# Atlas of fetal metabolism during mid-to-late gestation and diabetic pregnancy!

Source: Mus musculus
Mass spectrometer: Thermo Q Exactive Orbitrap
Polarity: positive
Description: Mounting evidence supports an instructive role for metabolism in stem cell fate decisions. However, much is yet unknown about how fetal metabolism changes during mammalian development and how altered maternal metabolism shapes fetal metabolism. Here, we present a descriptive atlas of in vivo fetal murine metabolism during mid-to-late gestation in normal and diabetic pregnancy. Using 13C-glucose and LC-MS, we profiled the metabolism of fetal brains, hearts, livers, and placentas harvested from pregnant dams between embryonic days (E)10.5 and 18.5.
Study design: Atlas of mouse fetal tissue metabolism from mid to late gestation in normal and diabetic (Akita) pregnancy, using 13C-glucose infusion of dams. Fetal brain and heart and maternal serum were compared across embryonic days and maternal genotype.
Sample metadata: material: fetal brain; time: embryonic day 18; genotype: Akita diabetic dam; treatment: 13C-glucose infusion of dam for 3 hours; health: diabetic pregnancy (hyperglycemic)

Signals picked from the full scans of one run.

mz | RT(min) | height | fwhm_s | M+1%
276.0729 | 9.16 | 2.0e4 | 22 | -
212.3409 | 9.16 | 1.9e4 | 129 | -
198.1115 | 9.16 | 1.6e4 | 85 | -
353.9188 | 9.16 | 1.5e4 | 12 | -
212.1286 | 9.21 | 2.0e5 | 15 | -
617.8202 | 9.21 | 1.7e5 | 34 | 66
618.1962 | 9.21 | 1.5e5 | 34 | -
194.1167 | 9.21 | 1.2e5 | 138 | -
274.0388 | 9.21 | 1.1e5 | 15 | -
219.0043 | 9.21 | 1.1e5 | 18 | -
264.0459 | 9.21 | 1.1e5 | 19 | -
308.0739 | 9.21 | 1.0e5 | 19 | -
267.0557 | 9.21 | 9.3e4 | 19 | -
237.0146 | 9.21 | 8.8e4 | 15 | -
109.0759 | 9.21 | 7.9e4 | 25 | -
291.0459 | 9.21 | 7.5e4 | 18 | -
706.3661 | 9.21 | 7.1e4 | 40 | -
432.0642 | 9.21 | 6.9e4 | 19 | -
212.0734 | 9.21 | 6.8e4 | 31 | -
212.1116 | 9.21 | 6.6e4 | 37 | -
212.0548 | 9.21 | 6.4e4 | 44 | -
277.0490 | 9.21 | 5.6e4 | 18 | -
280.0688 | 9.21 | 5.4e4 | 25 | -
314.0310 | 9.21 | 5.4e4 | 18 | -
279.0654 | 9.21 | 5.2e4 | 28 | -
315.0344 | 9.21 | 4.8e4 | 15 | -
158.0804 | 9.21 | 4.7e4 | 122 | -
290.0622 | 9.21 | 4.7e4 | 12 | -
281.0721 | 9.21 | 4.6e4 | 25 | -
265.0492 | 9.21 | 4.4e4 | 19 | -
286.0275 | 9.21 | 4.2e4 | 19 | -
249.0452 | 9.21 | 3.9e4 | 25 | -
309.0756 | 9.21 | 3.8e4 | 18 | -
329.0029 | 9.21 | 3.8e4 | 134 | -
706.6520 | 9.21 | 3.7e4 | 28 | -
333.0846 | 9.21 | 3.5e4 | 50 | -
292.0497 | 9.21 | 3.4e4 | 15 | -
256.9265 | 9.21 | 3.2e4 | 22 | -
308.1494 | 9.21 | 3.1e4 | 31 | -
310.1108 | 9.21 | 3.0e4 | 12 | -
289.0371 | 9.21 | 3.0e4 | 15 | -
142.0857 | 9.21 | 2.9e4 | 473 | -
278.0527 | 9.21 | 2.9e4 | 15 | -
298.9915 | 9.21 | 2.9e4 | 19 | -
311.0816 | 9.21 | 2.8e4 | 15 | -
223.0178 | 9.21 | 2.7e4 | 12 | -
255.0249 | 9.21 | 2.6e4 | 12 | -
266.0522 | 9.21 | 2.6e4 | 15 | -
293.0525 | 9.21 | 2.6e4 | 12 | -
240.0249 | 9.21 | 2.5e4 | 12 | -
171.1370 | 9.21 | 2.5e4 | 28 | -
435.0746 | 9.21 | 2.4e4 | 12 | -
291.0650 | 9.21 | 2.4e4 | 12 | -
247.0388 | 9.21 | 2.3e4 | 25 | -
496.9683 | 9.21 | 2.3e4 | 22 | -
282.0753 | 9.21 | 2.0e4 | 18 | -
292.0687 | 9.21 | 2.0e4 | 12 | -
281.0283 | 9.21 | 1.9e4 | 19 | -
512.9458 | 9.21 | 1.9e4 | 19 | -
152.0699 | 9.21 | 1.6e4 | 15 | -
104.0822 | 9.21 | 1.5e4 | 34 | -
224.1272 | 9.21 | 1.5e4 | 62 | -
162.1116 | 9.21 | 1.4e4 | 76 | -
313.0277 | 9.26 | 1.1e5 | 18 | -
275.0423 | 9.26 | 9.4e4 | 18 | -
212.1169 | 9.26 | 8.7e4 | 34 | -
276.0457 | 9.26 | 8.1e4 | 18 | -
212.0512 | 9.26 | 5.8e4 | 15 | -
618.5720 | 9.26 | 5.1e4 | 37 | -
303.0458 | 9.26 | 5.1e4 | 22 | 28
228.1220 | 9.26 | 5.1e4 | 88 | -
221.0108 | 9.26 | 4.9e4 | 15 | -
220.0075 | 9.26 | 4.9e4 | 18 | -
222.0142 | 9.26 | 3.7e4 | 18 | -
176.9607 | 9.26 | 3.5e4 | 34 | -
321.0562 | 9.26 | 3.5e4 | 18 | -
261.1193 | 9.26 | 3.4e4 | 50 | -
238.0181 | 9.26 | 3.2e4 | 12 | -
347.1652 | 9.26 | 3.0e4 | 18 | -
317.0410 | 9.26 | 3.0e4 | 12 | -
204.0603 | 9.26 | 2.8e4 | 12 | -
312.0853 | 9.26 | 2.8e4 | 12 | -
250.0370 | 9.26 | 2.7e4 | 22 | -
398.9918 | 9.26 | 2.6e4 | 25 | -
239.0212 | 9.26 | 2.4e4 | 15 | -
140.9941 | 9.26 | 2.3e4 | 12 | -
353.1321 | 9.26 | 2.3e4 | 12 | -
241.0279 | 9.26 | 2.1e4 | 12 | -
332.0521 | 9.26 | 2.1e4 | 22 | -
218.1236 | 9.26 | 2.0e4 | 15 | -
110.0792 | 9.26 | 1.9e4 | 25 | -
278.9082 | 9.26 | 1.9e4 | 25 | -
312.1182 | 9.26 | 1.7e4 | 12 | -
193.9874 | 9.26 | 1.7e4 | 25 | -
156.1013 | 9.26 | 1.6e4 | 31 | -
212.1047 | 9.31 | 1.5e5 | 38 | -
231.0099 | 9.31 | 1.1e5 | 22 | -
212.0095 | 9.31 | 4.3e4 | 34 | -
346.1231 | 9.31 | 2.9e4 | 28 | -
246.9839 | 9.31 | 2.2e4 | 12 | -
301.0151 | 9.31 | 2.0e4 | 22 | -
305.0525 | 9.31 | 2.0e4 | 15 | -
260.1955 | 9.31 | 1.4e4 | 12 | -
292.1317 | 9.36 | 1.5e5 | 19 | -
293.1349 | 9.36 | 1.0e5 | 19 | -
226.0547 | 9.36 | 6.4e4 | 41 | -
333.0578 | 9.36 | 5.2e4 | 19 | -
142.9475 | 9.36 | 4.8e4 | 19 | -
294.1385 | 9.36 | 4.7e4 | 16 | -
240.9239 | 9.36 | 3.1e4 | 22 | -
319.1592 | 9.36 | 2.9e4 | 16 | -
316.0308 | 9.36 | 2.8e4 | 13 | -
428.0771 | 9.36 | 2.7e4 | 13 | -
596.1830 | 9.36 | 2.3e4 | 37 | -
596.3089 | 9.36 | 2.1e4 | 47 | -
161.1277 | 9.36 | 2.0e4 | 25 | -
198.0267 | 9.36 | 2.0e4 | 13 | -
587.0957 | 9.41 | 1.7e5 | 19 | 51
586.0923 | 9.41 | 1.6e5 | 19 | -
309.1639 | 9.41 | 1.3e5 | 25 | -
337.1698 | 9.41 | 1.1e5 | 19 | 35
590.1059 | 9.41 | 9.2e4 | 19 | -
144.9815 | 9.41 | 8.3e4 | 285 | -
315.1840 | 9.41 | 6.4e4 | 22 | -
589.1026 | 9.41 | 5.9e4 | 16 | -
310.1672 | 9.41 | 4.9e4 | 22 | -
205.1175 | 9.41 | 4.7e4 | 16 | -
589.0409 | 9.41 | 4.4e4 | 13 | -
311.1704 | 9.41 | 3.3e4 | 22 | -
235.1163 | 9.41 | 3.2e4 | 610 | -
312.1740 | 9.41 | 2.8e4 | 16 | -
502.9837 | 9.41 | 2.6e4 | 16 | -
665.0354 | 9.41 | 2.6e4 | 28 | -
214.9700 | 9.41 | 2.4e4 | 44 | -
340.1797 | 9.41 | 2.3e4 | 13 | -
289.1126 | 9.41 | 1.9e4 | 34 | -
295.1484 | 9.41 | 1.8e4 | 43 | -
427.0928 | 9.47 | 1.9e5 | 19 | 19
212.1249 | 9.47 | 1.2e5 | 13 | -
684.2522 | 9.47 | 7.3e4 | 25 | 29
212.1773 | 9.47 | 5.7e4 | 44 | -
343.1901 | 9.47 | 4.3e4 | 19 | -
145.1329 | 9.47 | 1.9e4 | 22 | -
129.0654 | 9.47 | 1.3e4 | 114 | -
173.1164 | 9.47 | 1.3e4 | 43 | -
260.0516 | 9.52 | 1.2e5 | 22 | -
327.5946 | 9.52 | 8.4e4 | 19 | 26
212.0803 | 9.52 | 7.6e4 | 78 | -
426.9890 | 9.52 | 4.2e4 | 25 | -
725.9218 | 9.52 | 4.2e4 | 16 | -
649.0187 | 9.52 | 3.7e4 | 19 | -
605.9763 | 9.52 | 3.6e4 | 19 | -
538.0806 | 9.52 | 2.9e4 | 19 | -
423.1805 | 9.52 | 2.4e4 | 152 | -
649.9268 | 9.52 | 2.1e4 | 32 | -
386.0450 | 9.52 | 1.9e4 | 16 | -
189.1477 | 9.52 | 1.3e4 | 25 | -
201.1114 | 9.52 | 1.3e4 | 146 | -
139.0496 | 9.52 | 1.2e4 | 186 | -
709.6447 | 9.57 | 1.3e5 | 47 | 56
627.9456 | 9.57 | 1.1e5 | 28 | 29
828.0852 | 9.57 | 1.0e5 | 51 | 77
621.9423 | 9.57 | 6.2e4 | 35 | -
993.5017 | 9.57 | 4.7e4 | 28 | -
180.0436 | 9.57 | 4.5e4 | 44 | -
313.1738 | 9.57 | 4.4e4 | 325 | -
993.7021 | 9.57 | 4.2e4 | 35 | -
512.0133 | 9.57 | 4.0e4 | 19 | -
97.9913 | 9.57 | 3.9e4 | 184 | -
993.3021 | 9.57 | 3.2e4 | 41 | -
911.9997 | 9.57 | 2.8e4 | 19 | -
589.0067 | 9.57 | 2.8e4 | 22 | -
152.0556 | 9.57 | 2.5e4 | 16 | -
97.0277 | 9.57 | 1.9e4 | 16 | -
212.1285 | 9.63 | 2.0e5 | 22 | 7
139.0173 | 9.63 | 1.6e5 | 41 | -
710.5036 | 9.63 | 1.4e5 | 38 | -
212.0576 | 9.63 | 1.4e5 | 22 | -
621.8167 | 9.63 | 1.3e5 | 38 | -
621.0648 | 9.63 | 1.2e5 | 47 | 29
546.9961 | 9.63 | 1.1e5 | 25 | 28
383.2154 | 9.63 | 4.9e4 | 138 | -
586.9734 | 9.63 | 4.8e4 | 25 | -
596.0575 | 9.63 | 3.6e4 | 19 | -
417.1592 | 9.63 | 2.9e4 | 19 | -
274.0130 | 9.63 | 2.8e4 | 19 | -
994.1027 | 9.63 | 2.5e4 | 22 | -
513.0168 | 9.63 | 2.5e4 | 22 | -
177.0499 | 9.63 | 2.4e4 | 13 | -
246.1323 | 9.63 | 2.3e4 | 125 | -
78.8808 | 9.63 | 2.3e4 | 38 | -
468.0029 | 9.63 | 2.2e4 | 16 | -
145.0965 | 9.63 | 2.2e4 | 54 | -
680.9222 | 9.63 | 2.0e4 | 32 | -
567.9669 | 9.63 | 2.0e4 | 19 | -
933.9724 | 9.63 | 1.8e4 | 13 | -
425.0426 | 9.63 | 1.5e4 | 35 | -
78.8648 | 9.63 | 1.5e4 | 28 | -
78.9126 | 9.63 | 1.3e4 | 22 | -
117.1020 | 9.63 | 1.3e4 | 22 | -
